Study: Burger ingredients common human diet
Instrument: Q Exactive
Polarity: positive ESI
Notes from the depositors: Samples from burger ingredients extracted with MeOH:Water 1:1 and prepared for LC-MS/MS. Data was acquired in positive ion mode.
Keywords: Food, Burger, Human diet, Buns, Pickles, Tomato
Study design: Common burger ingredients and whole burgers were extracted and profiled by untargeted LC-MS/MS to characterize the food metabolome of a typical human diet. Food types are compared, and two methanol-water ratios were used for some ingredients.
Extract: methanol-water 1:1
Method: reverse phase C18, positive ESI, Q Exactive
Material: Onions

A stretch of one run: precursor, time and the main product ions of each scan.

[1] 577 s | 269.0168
# TOP (over 60%)
113.0421
# MID (5 to 25%)
104.9829, 111.0264, 112.0343, 129.0370, 144.0064
# LOW (up to 5%)
101.0423, 142.9987, 161.0090, 269.0161

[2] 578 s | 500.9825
# TOP (over 60%)
185.0066, 257.0103
# HIGH (25 to 60%)
113.0033, 410.9684
# MID (5 to 25%)
151.0190, 216.9793, 347.0243
# LOW (up to 5%)
89.1072, 215.9717, 275.0206

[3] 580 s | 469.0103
# TOP (over 60%)
185.0068, 248.9510
# HIGH (25 to 60%)
378.9964
# MID (5 to 25%)
217.9867, 338.9666
# LOW (up to 5%)
76.0512, 91.8891, 113.0417, 182.9918, 379.9279

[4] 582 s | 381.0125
# TOP (over 60%)
185.0069, 217.9870
# HIGH (25 to 60%)
111.9956, 250.9664
# MID (5 to 25%)
97.0649, 113.0034, 113.0419, 153.0348, 306.9939, 381.0122

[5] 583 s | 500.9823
# TOP (over 60%)
185.0068
# HIGH (25 to 60%)
113.0034
# MID (5 to 25%)
91.8891, 111.9958, 169.0302, 216.9792, 241.0334, 257.0095, 347.0248, 410.9695

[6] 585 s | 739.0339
# TOP (over 60%)
185.0069, 381.0123
# MID (5 to 25%)
111.9954, 217.9865, 290.9973
# LOW (up to 5%)
111.1484, 139.1137, 241.0351, 273.0044, 397.4200

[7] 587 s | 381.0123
# TOP (over 60%)
185.0068, 217.9868
# HIGH (25 to 60%)
111.9955, 250.9672, 381.0132
# MID (5 to 25%)
113.0035, 153.0346, 290.9997, 306.9924
# LOW (up to 5%)
218.9946

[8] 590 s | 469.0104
# TOP (over 60%)
185.0068, 248.9511
# HIGH (25 to 60%)
378.9966
# MID (5 to 25%)
113.0422, 153.0354, 217.9867, 338.9647
# LOW (up to 5%)
91.8876, 336.1829, 420.3693

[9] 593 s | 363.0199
# TOP (over 60%)
169.0297, 363.0196
# HIGH (25 to 60%)
142.9986
# MID (5 to 25%)
91.8869, 113.0422, 115.0381, 129.0373, 257.0292, 265.2040, 298.9364

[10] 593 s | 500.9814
# TOP (over 60%)
185.0069, 257.0105
# HIGH (25 to 60%)
113.0033, 216.9790, 410.9681
# MID (5 to 25%)
111.9956, 113.0420, 151.0187, 169.0301, 347.0249

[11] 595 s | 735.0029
# TOP (over 60%)
185.0069, 378.9965
# HIGH (25 to 60%)
151.0190, 216.9789, 241.0333, 288.9826, 305.9854
# MID (5 to 25%)
111.9955, 153.0349, 215.9709

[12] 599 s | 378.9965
# TOP (over 60%)
185.0069, 216.9792
# HIGH (25 to 60%)
111.9953, 151.0191, 241.0331, 305.9851
# MID (5 to 25%)
201.0014, 215.9713, 288.9818, 378.9970
